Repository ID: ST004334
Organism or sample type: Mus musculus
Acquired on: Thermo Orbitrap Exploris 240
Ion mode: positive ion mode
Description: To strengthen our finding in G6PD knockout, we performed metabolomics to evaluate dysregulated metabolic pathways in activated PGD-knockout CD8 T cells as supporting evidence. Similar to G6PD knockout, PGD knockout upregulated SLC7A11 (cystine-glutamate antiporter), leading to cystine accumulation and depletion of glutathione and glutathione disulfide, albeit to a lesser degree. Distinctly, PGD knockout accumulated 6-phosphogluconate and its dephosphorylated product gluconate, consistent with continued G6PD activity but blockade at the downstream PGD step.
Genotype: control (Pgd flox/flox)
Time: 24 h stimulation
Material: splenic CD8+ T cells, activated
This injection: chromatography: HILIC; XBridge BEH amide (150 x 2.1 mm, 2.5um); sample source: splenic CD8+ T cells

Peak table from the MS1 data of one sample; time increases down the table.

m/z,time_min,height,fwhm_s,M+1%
230.175,3.03,6.2e4,15,-
146.117,3.03,6.0e4,19,-
290.197,3.03,5.9e4,6,-
786.551,3.03,5.8e4,13,-
336.110,3.03,5.7e4,12,-
246.170,3.03,5.6e4,18,-
300.290,3.03,4.8e4,5,-
746.606,3.04,7.5e5,21,48
474.268,3.04,3.8e5,17,18
284.331,3.04,2.5e5,14,-
307.111,3.04,2.2e5,16,-
227.660,3.04,1.9e5,14,-
154.123,3.04,1.7e5,26,-
226.180,3.04,1.1e5,13,-
177.102,3.04,1.1e5,24,-
586.234,3.04,8.6e4,13,-
518.322,3.04,8.6e4,9,-
514.317,3.04,8.0e4,13,-
217.107,3.04,7.8e4,15,-
546.355,3.04,7.4e4,8,-
761.543,3.04,6.8e4,15,-
214.144,3.04,6.6e4,14,-
731.607,3.04,6.2e4,9,-
309.149,3.04,5.6e4,8,-
720.587,3.04,5.6e4,12,-
774.603,3.06,3.9e5,21,51
162.058,3.06,3.6e5,10,-
408.232,3.06,1.9e5,16,-
184.060,3.06,1.8e5,29,-
840.644,3.06,1.7e5,20,-
179.128,3.06,1.5e5,23,-
204.105,3.06,1.0e5,16,-
450.322,3.06,9.7e4,11,-
168.102,3.06,9.3e4,22,-
309.145,3.06,8.8e4,15,-
175.096,3.06,8.4e4,18,-
198.149,3.06,8.2e4,14,-
866.664,3.06,7.0e4,17,-
733.592,3.06,6.8e4,12,-
198.052,3.06,6.5e4,9,-
184.169,3.06,6.3e4,8,-
174.058,3.06,6.3e4,12,-
128.107,3.06,5.9e4,19,-
801.621,3.06,5.9e4,18,-
783.611,3.06,5.9e4,8,-
211.133,3.06,5.9e4,5,-
706.580,3.06,5.7e4,7,-
850.633,3.06,5.6e4,13,-
249.134,3.06,5.0e4,18,-
212.164,3.06,4.8e4,10,-
160.043,3.07,5.8e5,17,-
331.109,3.07,4.0e5,16,17
309.136,3.07,3.9e5,15,13
468.309,3.07,1.8e5,9,-
159.047,3.07,1.7e5,10,-
184.097,3.07,1.3e5,12,-
223.154,3.07,1.2e5,16,-
136.075,3.07,1.1e5,17,-
811.669,3.07,1.0e5,12,-
188.093,3.07,8.8e4,16,-
123.080,3.07,8.8e4,16,-
226.123,3.07,7.8e4,18,-
317.216,3.07,6.8e4,16,-
193.143,3.07,6.7e4,17,-
530.187,3.07,6.3e4,4,-
434.245,3.07,6.0e4,11,-
550.162,3.07,5.8e4,12,-
364.142,3.07,5.3e4,9,-
216.159,3.07,5.2e4,14,-
213.148,3.07,5.1e4,13,-
190.090,3.09,4.4e5,10,-
369.176,3.09,1.1e5,16,-
189.058,3.09,7.1e4,7,-
358.207,3.09,5.7e4,23,-
324.183,3.09,5.7e4,24,-
175.086,3.09,5.7e4,8,-
300.181,3.09,4.6e4,7,-
687.216,3.11,4.8e5,11,38
343.296,3.11,1.9e5,11,-
176.071,3.11,1.7e5,17,-
312.362,3.11,1.5e5,18,-
180.097,3.11,1.3e5,13,-
347.083,3.11,1.0e5,9,-
174.149,3.11,1.0e5,24,-
270.306,3.11,8.7e4,15,-
299.149,3.11,6.4e4,9,-
171.138,3.11,6.1e4,9,-
216.123,3.11,5.8e4,6,-
256.300,3.11,5.2e4,9,-
506.278,3.11,4.5e4,11,-
138.091,3.12,2.7e5,19,-
393.159,3.12,1.2e5,20,-
180.098,3.14,1.5e5,6,-
122.081,3.14,9.6e4,9,-
270.308,3.14,9.4e4,10,-
402.233,3.14,5.7e4,20,-
123.964,3.14,5.0e4,7,-
261.131,3.14,4.5e4,5,-
402.270,3.14,4.2e4,15,-
353.117,3.15,2.7e5,18,16
124.058,3.15,1.8e5,6,-
564.359,3.15,6.9e4,35,-
228.268,3.15,5.9e4,11,-
504.338,3.15,4.7e4,17,-
433.283,3.15,4.7e4,46,-
124.087,3.15,3.7e4,10,-
382.200,3.19,1.2e5,11,-
520.332,3.19,1.0e5,39,-
290.123,3.19,5.9e4,50,-
382.216,3.20,3.0e5,6,20
134.117,3.20,2.0e5,15,-
157.129,3.20,7.4e4,3,-
311.163,3.20,6.0e4,21,-
489.304,3.20,4.9e4,6,-
782.607,3.20,4.2e4,5,-
328.212,3.20,3.7e4,12,-
148.133,3.22,2.3e5,11,-
312.147,3.22,4.4e4,29,-
760.630,3.22,4.4e4,4,-
782.532,3.22,3.8e4,6,-
302.165,3.22,3.6e4,14,-
167.154,3.25,6.9e5,9,-
141.139,3.25,4.7e5,9,-
239.140,3.27,2.6e5,7,-
760.548,3.27,5.3e4,3,-
344.207,3.31,1.5e5,22,17
157.129,3.31,8.3e4,10,-
201.160,3.32,5.9e5,15,7
158.117,3.32,4.1e5,23,5
156.149,3.32,2.8e5,24,-
140.107,3.32,2.4e5,25,-
238.227,3.32,1.7e5,14,-
142.122,3.32,1.5e5,40,-
139.126,3.32,1.3e5,9,-
157.138,3.32,1.2e5,15,-
160.133,3.32,1.2e5,25,-
187.180,3.32,9.1e4,24,-
229.191,3.32,8.7e4,15,-
228.170,3.32,8.5e4,14,-
168.157,3.32,7.5e4,13,-
160.152,3.32,6.9e4,26,-
195.119,3.32,5.8e4,6,-
127.123,3.32,5.7e4,23,-
158.130,3.32,5.6e4,24,-
124.112,3.32,5.5e4,13,-
342.212,3.32,5.2e4,20,-
211.180,3.32,5.2e4,13,-
268.090,3.32,4.7e4,17,-
193.170,3.32,4.5e4,13,-
143.154,3.34,4.0e5,13,-
212.212,3.34,3.6e5,13,8
186.168,3.34,3.2e5,23,-
289.169,3.34,2.9e5,4,-
291.166,3.34,2.9e5,5,-
125.107,3.34,2.5e5,13,-
144.138,3.34,1.9e5,15,-
223.191,3.34,1.6e5,13,-
453.234,3.34,1.6e5,4,-
251.223,3.34,1.4e5,6,-
185.160,3.34,1.3e5,5,-
157.130,3.34,1.0e5,9,-
185.183,3.34,1.0e5,26,-
335.116,3.34,9.6e4,5,-
455.231,3.34,9.6e4,4,-
534.269,3.34,9.5e4,4,-
451.237,3.34,9.2e4,4,-
186.196,3.34,8.2e4,13,-
196.180,3.34,8.1e4,13,-
293.163,3.34,7.8e4,6,-
228.207,3.34,7.8e4,13,-
536.266,3.34,7.5e4,4,-
298.186,3.34,6.8e4,32,-
226.191,3.34,6.7e4,22,-
143.118,3.34,6.4e4,22,-
145.170,3.34,6.3e4,12,-
165.138,3.34,5.5e4,16,-
497.184,3.34,5.4e4,4,-
153.138,3.34,5.2e4,8,-
140.120,3.34,5.1e4,23,-
254.222,3.34,4.9e4,5,-
127.099,3.34,4.5e4,4,-
224.175,3.34,4.2e4,21,-
266.092,3.34,4.2e4,18,-
169.169,3.34,4.0e4,8,-
511.193,3.34,3.7e4,4,-
208.180,3.34,3.7e4,20,-
154.133,3.34,3.6e4,19,-
132.102,3.42,6.6e5,11,-
477.310,3.42,3.6e4,41,-
200.232,3.43,7.1e4,16,-
476.306,3.47,1.7e5,46,-
183.162,3.49,5.1e5,5,-
291.166,3.49,2.5e5,6,-
400.121,3.49,1.4e5,26,-
185.161,3.49,1.4e5,6,-
453.235,3.49,1.4e5,5,-
416.285,3.49,1.2e5,49,18
335.116,3.49,1.2e5,8,-
227.111,3.49,9.7e4,7,-
184.152,3.49,9.5e4,8,-
